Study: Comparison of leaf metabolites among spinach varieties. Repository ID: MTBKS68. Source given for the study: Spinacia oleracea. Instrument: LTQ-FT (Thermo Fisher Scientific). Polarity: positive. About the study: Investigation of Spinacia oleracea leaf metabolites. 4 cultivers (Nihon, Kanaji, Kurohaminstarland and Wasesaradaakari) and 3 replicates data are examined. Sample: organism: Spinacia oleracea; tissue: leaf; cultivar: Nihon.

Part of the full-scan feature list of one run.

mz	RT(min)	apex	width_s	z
521.092	31.98	1.0e4	36	-
811.380	31.98	9.5e3	31	-
224.185	31.98	9.2e3	7	-
1139.649	31.98	8.1e3	18	-
812.419	31.98	6.9e3	9	-
1013.368	32.01	1.2e4	17	-
1045.162	32.01	1.0e4	9	-
188.019	32.01	8.6e3	32	-
843.453	32.01	7.5e3	13	-
347.076	32.01	6.6e3	23	-
810.899	32.08	1.5e4	15	-
818.412	32.08	5.6e3	13	-
844.473	32.11	1.7e4	20	-
379.038	32.20	2.9e4	10	-
143.118	32.20	1.1e4	74	-
266.232	32.23	3.9e4	27	-
376.042	32.25	1.8e4	23	-
697.152	32.28	2.3e4	9	-
249.206	32.34	1.3e4	27	-
224.185	32.40	1.5e4	31	-
818.411	32.40	8.6e3	57	-
215.163	32.43	2.6e4	11	-
304.640	32.46	1.2e4	38	-
415.197	32.46	1.1e4	11	-
378.041	32.46	1.1e4	9	-
394.327	32.52	1.0e4	15	-
236.184	32.55	3.7e4	22	-
379.038	32.55	2.8e4	9	1
377.041	32.58	4.6e4	61	-
811.401	32.58	1.1e4	16	-
249.206	32.62	1.5e4	16	-
667.128	32.62	1.4e4	7	-
224.185	32.62	1.3e4	14	-
969.746	32.62	1.1e4	13	-
235.183	32.62	6.7e3	25	-
810.399	32.68	1.9e4	57	-
609.265	32.68	1.6e4	25	-
844.641	32.68	1.4e4	18	-
540.600	32.68	7.5e3	29	-
469.359	32.68	4.7e3	18	-
381.035	32.70	1.2e4	46	-
378.031	32.73	3.1e4	42	-
316.279	32.73	1.3e4	8	-
810.432	32.73	1.2e4	20	-
1012.966	32.73	9.4e3	20	-
266.228	32.73	5.7e3	8	-
377.041	32.76	4.3e4	14	-
188.019	32.82	8.7e3	13	-
235.165	32.82	7.4e3	45	-
249.206	32.84	1.3e4	20	-
377.041	32.87	4.2e4	13	-
266.232	32.87	3.1e4	11	-
540.620	32.87	7.3e3	19	-
553.261	32.94	8.2e3	11	-
236.184	32.97	3.8e4	29	-
681.144	32.97	1.4e4	10	-
1495.699	32.97	1.2e4	40	-
143.118	32.97	7.7e3	10	-
697.139	33.00	4.6e4	10	1
376.043	33.00	1.9e4	10	-
539.625	33.00	1.1e4	17	-
142.097	33.03	2.6e4	9	-
378.042	33.03	9.3e3	23	-
230.248	33.07	1.8e4	8	-
810.900	33.10	1.7e4	11	-
224.185	33.10	1.2e4	26	-
1103.700	33.10	1.1e4	19	-
359.751	33.10	9.3e3	21	-
992.932	33.10	8.8e3	11	-
609.260	33.13	1.7e4	130	-
235.165	33.16	7.7e3	25	-
377.041	33.22	4.3e4	40	-
391.284	33.22	8.8e3	48	-
379.038	33.26	3.4e4	52	-
993.354	33.26	3.4e4	41	-
379.030	33.26	6.6e3	11	-
992.753	33.29	2.7e4	59	-
810.939	33.29	8.1e3	13	-
266.232	33.32	4.1e4	37	-
651.133	33.32	3.5e4	10	-
810.879	33.32	1.9e4	234	-
249.206	33.35	1.6e4	33	-
610.263	33.35	5.5e3	12	-
378.042	33.38	5.9e3	21	-
142.097	33.45	3.1e4	40	-
224.185	33.45	1.1e4	44	-
1132.737	33.45	8.5e3	59	-
993.102	33.45	6.9e3	10	-
415.197	33.48	1.4e4	29	-
992.900	33.48	7.8e3	19	-
189.018	33.48	5.8e3	12	-
1118.659	33.52	4.4e3	21	-
188.018	33.55	1.0e4	34	-
810.433	33.55	1.0e4	17	-
993.154	33.58	3.9e4	74	-
610.263	33.61	5.2e3	42	-
992.552	33.65	1.9e4	19	-
540.600	33.68	6.4e3	15	-
992.954	33.71	4.0e4	119	-
993.555	33.71	2.5e4	44	-
377.041	33.74	3.5e4	9	-
142.097	33.74	2.9e4	15	-
376.042	33.74	1.7e4	7	-
553.260	33.74	1.1e4	29	-
236.184	33.77	3.8e4	32	-
810.899	33.77	1.6e4	53	-
415.448	33.77	1.0e4	26	-
381.035	33.80	1.3e4	15	-
189.017	33.80	4.7e3	24	-
394.330	33.83	1.2e4	7	-
812.418	33.83	9.5e3	28	-
249.206	33.89	1.5e4	17	-
608.267	33.89	7.9e3	21	-
304.636	33.89	5.1e3	17	-
266.232	33.92	3.5e4	36	-
812.442	33.92	2.2e4	7	-
570.324	33.95	1.0e4	34	-
198.185	33.95	9.7e3	90	-
818.411	33.95	8.3e3	38	-
810.934	33.99	8.5e3	15	-
540.620	33.99	6.8e3	23	-
781.436	34.02	2.4e4	8	-
377.041	34.05	3.9e4	19	-
266.232	34.05	3.3e4	8	-
541.281	34.05	2.5e4	90	-
762.590	34.05	7.1e3	21	-
235.183	34.05	4.8e3	25	-
599.409	34.08	1.1e4	19	-
376.042	34.12	1.5e4	17	-
726.358	34.12	1.0e4	67	-
188.019	34.12	9.7e3	40	-
743.539	34.12	6.5e3	25	-
142.097	34.15	2.7e4	10	-
249.206	34.15	1.3e4	16	-
825.389	34.21	1.3e4	23	-
224.185	34.21	1.2e4	44	-
811.381	34.21	9.4e3	59	-
469.344	34.24	6.4e3	37	-
266.232	34.31	3.3e4	33	-
377.041	34.34	4.3e4	33	-
188.019	34.34	1.0e4	51	-
810.447	34.34	6.4e3	31	-
380.023	34.34	6.3e3	61	-
760.601	34.34	5.6e3	17	-
189.018	34.37	6.3e3	25	-
236.184	34.40	3.6e4	33	-
539.618	34.40	1.1e4	10	-
415.197	34.43	1.8e4	12	-
1004.573	34.47	2.3e4	51	-
609.263	34.47	1.8e4	128	-
812.419	34.47	9.2e3	46	-
347.076	34.47	5.7e3	23	-
1495.699	34.50	1.4e4	84	-
1003.820	34.50	1.2e4	76	-
810.433	34.50	1.1e4	27	-
1103.701	34.50	1.0e4	29	-
379.038	34.57	2.9e4	23	-
391.284	34.57	6.3e3	10	-
198.185	34.57	6.3e3	25	-
541.281	34.60	2.8e4	42	-
810.398	34.63	2.5e4	110	-
235.183	34.63	1.6e4	8	-
1277.669	34.63	1.2e4	21	-
266.232	34.66	3.3e4	28	-
1276.918	34.66	2.6e4	27	2
681.144	34.66	2.1e4	11	-
1276.668	34.69	1.7e4	21	2
1004.269	34.69	5.5e3	12	-
236.184	34.73	3.4e4	13	-
142.097	34.73	2.7e4	12	-
249.206	34.73	1.5e4	44	-
143.118	34.73	1.1e4	71	-
810.899	34.76	2.3e4	15	-
1238.351	34.76	1.7e4	12	-
1004.322	34.79	2.5e4	82	-
394.329	34.79	9.6e3	17	-
1277.920	34.82	1.2e4	17	-
811.382	34.82	8.5e3	45	-
540.956	34.82	5.8e3	13	-
607.264	34.89	1.8e4	73	-
570.325	34.89	9.4e3	24	-
236.184	34.92	3.6e4	23	-
811.918	34.92	2.8e4	79	-
810.432	34.92	1.3e4	11	-
377.041	34.95	3.9e4	21	-
376.042	34.98	1.7e4	21	-
228.196	34.98	1.2e4	15	-
379.038	35.01	3.0e4	60	-
617.419	35.01	2.9e4	13	1
1004.071	35.01	2.9e4	55	-
378.042	35.04	6.9e3	85	-
811.437	35.04	6.1e3	19	-
381.035	35.07	1.3e4	30	-
143.118	35.07	1.1e4	25	-
235.165	35.07	8.7e3	19	-
142.097	35.13	2.7e4	27	-
235.182	35.13	1.4e4	13	-
304.636	35.13	4.0e3	19	-
609.262	35.16	1.8e4	87	-
540.601	35.16	1.0e4	69	-
